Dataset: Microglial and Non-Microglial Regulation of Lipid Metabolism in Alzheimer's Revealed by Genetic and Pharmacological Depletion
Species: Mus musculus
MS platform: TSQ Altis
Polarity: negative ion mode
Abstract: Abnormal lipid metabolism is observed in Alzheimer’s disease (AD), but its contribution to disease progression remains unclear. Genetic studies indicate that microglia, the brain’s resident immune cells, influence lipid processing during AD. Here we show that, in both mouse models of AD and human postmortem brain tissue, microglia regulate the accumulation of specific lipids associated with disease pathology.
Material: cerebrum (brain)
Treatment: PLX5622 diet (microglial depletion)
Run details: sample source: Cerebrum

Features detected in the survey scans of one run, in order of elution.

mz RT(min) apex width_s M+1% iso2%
712.1 0.03 9.7e3 5 - -
606.0 0.03 9.0e3 4 - -
776.6 0.03 8.4e3 5 - -
554.3 0.03 8.0e3 4 - -
607.9 0.03 7.5e3 4 - -
709.7 0.05 2.4e4 5 - -
870.4 0.05 1.3e4 3 - -
603.5 0.07 4.1e3 5 - -
846.7 0.08 4.4e3 5 - -
828.0 0.10 3.5e3 10 - -
772.6 0.15 4.6e3 5 - -
864.0 0.15 1.8e3 6 - -
775.1 0.17 4.3e3 8 - -
961.4 0.17 4.2e3 8 - -
659.4 0.17 3.1e3 11 - -
825.9 0.17 2.7e3 6 - -
717.4 0.17 1.8e3 8 - -
794.9 0.18 3.4e3 6 - -
749.5 0.18 2.8e3 6 - -
697.0 0.18 2.4e3 6 - -
960.2 0.20 2.5e3 4 - -
843.0 0.20 1.8e3 6 - -
548.6 0.22 8.2e3 7 - -
812.3 0.22 5.8e3 9 - -
657.2 0.22 5.6e3 6 - -
901.6 0.22 4.1e3 3 - -
997.6 0.22 3.7e3 7 - -
796.9 0.22 2.7e3 12 - -
529.0 0.22 2.4e3 6 - -
854.8 0.22 2.1e3 6 - -
922.3 0.23 7.1e3 7 - -
791.2 0.23 5.6e3 11 - -
949.3 0.23 3.7e3 8 - -
933.9 0.23 3.2e3 9 - -
975.2 0.25 3.5e3 14 - -
936.7 0.25 2.6e3 3 - -
526.9 0.25 2.3e3 8 - -
986.4 0.27 7.3e3 14 - -
823.6 0.27 4.5e3 14 - -
867.2 0.27 4.2e3 11 - -
720.4 0.27 4.0e3 6 - -
783.3 0.27 3.6e3 8 - -
821.1 0.27 3.5e3 7 - -
991.3 0.28 5.6e3 8 - -
603.2 0.28 4.5e3 5 - -
757.1 0.28 4.2e3 7 - -
955.2 0.28 3.3e3 5 87 -
501.3 0.28 2.3e3 8 - -
685.4 0.30 7.6e3 11 - -
999.5 0.30 7.6e3 7 - -
544.1 0.30 6.9e3 9 - -
841.7 0.30 6.6e3 7 - -
967.2 0.30 6.3e3 7 - -
879.5 0.30 6.0e3 9 - -
836.4 0.30 5.9e3 5 - -
592.3 0.30 4.4e3 7 - -
840.8 0.30 4.2e3 4 - -
884.9 0.30 4.0e3 12 - -
974.5 0.32 1.0e4 11 - -
861.8 0.32 7.7e3 7 - -
965.4 0.32 6.4e3 6 - -
789.4 0.32 5.8e3 3 - -
790.5 0.32 5.7e3 11 - -
654.3 0.32 5.6e3 5 - -
727.6 0.32 4.4e3 12 - -
983.2 0.32 3.9e3 10 - -
611.2 0.32 3.3e3 6 - -
639.3 0.32 2.4e3 10 - -
810.8 0.33 9.9e3 5 - -
988.5 0.33 7.9e3 8 - -
927.6 0.33 5.9e3 10 - -
901.3 0.33 5.6e3 6 - -
661.4 0.33 5.6e3 9 - -
931.8 0.33 5.2e3 9 - -
715.6 0.33 4.9e3 5 - -
952.8 0.33 4.4e3 8 - -
816.6 0.33 3.6e3 7 - -
577.2 0.33 2.8e3 7 - -
779.6 0.33 2.8e3 8 - -
550.2 0.33 2.0e3 6 - -
678.5 0.35 1.5e4 10 32 -
971.6 0.35 5.8e3 4 - -
846.4 0.35 5.2e3 10 - -
878.5 0.35 5.1e3 11 - -
502.1 0.35 5.0e3 4 - -
870.8 0.35 4.9e3 8 - -
860.5 0.35 4.7e3 5 - -
687.6 0.35 4.6e3 13 67 -
665.3 0.35 4.4e3 10 - -
755.9 0.35 3.3e3 9 - -
604.1 0.35 3.2e3 11 - -
539.1 0.35 3.0e3 7 - -
541.3 0.35 2.7e3 7 - -
897.6 0.35 2.4e3 6 - -
835.5 0.37 9.7e3 10 - -
814.6 0.37 6.5e3 9 - -
960.8 0.37 5.3e3 11 - -
964.8 0.37 5.1e3 4 - -
877.7 0.37 4.9e3 5 - -
856.6 0.37 4.5e3 6 - -
865.5 0.37 3.9e3 4 - -
938.4 0.37 3.5e3 8 - -
681.6 0.37 3.4e3 6 - -
874.6 0.37 3.3e3 6 - -
626.4 0.37 3.2e3 8 - -
596.4 0.37 2.9e3 7 - -
514.3 0.37 2.8e3 5 - -
848.5 0.38 5.5e3 16 - -
805.8 0.38 5.5e3 6 - -
964.3 0.38 5.3e3 9 - -
798.8 0.38 4.3e3 9 - -
553.5 0.38 4.0e3 8 - -
958.4 0.38 3.8e3 5 - -
828.9 0.38 3.7e3 5 - -
745.3 0.38 3.3e3 6 - -
985.6 0.38 3.0e3 7 - -
773.8 0.38 2.8e3 12 - -
504.3 0.38 2.7e3 5 - -
608.2 0.38 2.5e3 9 - -
987.5 0.40 8.8e3 7 - -
940.7 0.40 8.7e3 5 - -
837.0 0.40 8.3e3 10 - -
929.3 0.40 7.2e3 7 - -
593.4 0.40 6.3e3 10 - -
886.7 0.40 5.6e3 9 - -
776.9 0.40 5.6e3 12 - -
723.8 0.40 5.3e3 5 - -
658.8 0.40 4.1e3 5 - -
894.4 0.40 4.0e3 14 - -
740.0 0.40 3.8e3 10 - -
734.7 0.40 3.3e3 14 - -
828.0 0.40 3.3e3 5 - -
945.6 0.40 2.9e3 13 - -
788.0 0.40 1.8e3 7 - -
979.7 0.42 7.8e3 6 - -
730.7 0.42 6.6e3 6 - -
993.0 0.42 5.9e3 10 - -
910.7 0.42 5.3e3 7 - -
865.0 0.42 5.2e3 5 - -
944.2 0.42 5.0e3 8 - -
680.0 0.42 4.5e3 4 - -
984.0 0.42 3.7e3 10 - -
935.0 0.42 3.2e3 13 - -
926.4 0.42 3.0e3 6 - -
923.9 0.42 2.7e3 10 - -
649.5 0.42 2.7e3 7 - -
734.2 0.42 1.9e3 8 - -
763.1 0.43 1.1e4 8 - -
764.6 0.43 7.9e3 10 - -
718.7 0.43 7.3e3 8 - -
832.9 0.43 6.9e3 8 - -
749.0 0.43 6.1e3 3 - -
867.9 0.43 6.1e3 6 - -
882.7 0.43 4.1e3 11 - -
892.8 0.43 3.9e3 5 - -
755.4 0.43 3.2e3 8 - -
804.4 0.43 3.0e3 10 - -
582.3 0.43 2.7e3 10 - -
703.7 0.43 2.3e3 6 - -
890.7 0.43 1.6e3 6 - -
611.5 0.45 8.3e3 7 - -
726.9 0.45 7.2e3 8 - -
728.8 0.45 6.5e3 7 - -
977.2 0.45 5.8e3 10 - -
998.6 0.45 5.4e3 6 - -
850.8 0.45 4.9e3 5 - -
627.5 0.45 4.7e3 8 - -
720.5 0.45 4.2e3 11 - -
809.6 0.45 3.9e3 10 - -
698.6 0.45 3.8e3 5 - -
590.4 0.45 2.9e3 3 - -
645.2 0.45 2.7e3 7 - -
537.3 0.45 2.5e3 6 - -
747.0 0.47 1.0e4 6 - -
749.5 0.47 8.4e3 6 - -
829.6 0.47 6.9e3 10 58 -
825.4 0.47 5.6e3 14 - -
892.5 0.47 5.5e3 4 - -
980.4 0.47 5.3e3 6 - -
620.3 0.47 5.0e3 7 - -
906.4 0.47 5.0e3 4 - -
968.5 0.47 4.9e3 10 - -
796.6 0.47 4.3e3 6 - -
517.2 0.47 4.1e3 7 - -
508.1 0.47 3.8e3 7 - -
561.4 0.47 3.6e3 8 - -
510.5 0.47 3.5e3 5 - -
759.6 0.47 3.4e3 3 - -
845.6 0.48 9.8e3 4 - -
650.3 0.48 9.2e3 8 - -
777.5 0.48 9.1e3 6 - -
806.6 0.48 9.0e3 6 - -
885.7 0.48 8.3e3 6 - -
956.5 0.48 7.8e3 3 - -
849.2 0.48 7.0e3 7 - -
899.2 0.48 6.9e3 4 - -
832.4 0.48 6.3e3 15 - -
621.5 0.48 5.5e3 4 - -
790.8 0.48 5.4e3 12 - -
839.5 0.48 5.2e3 8 - -
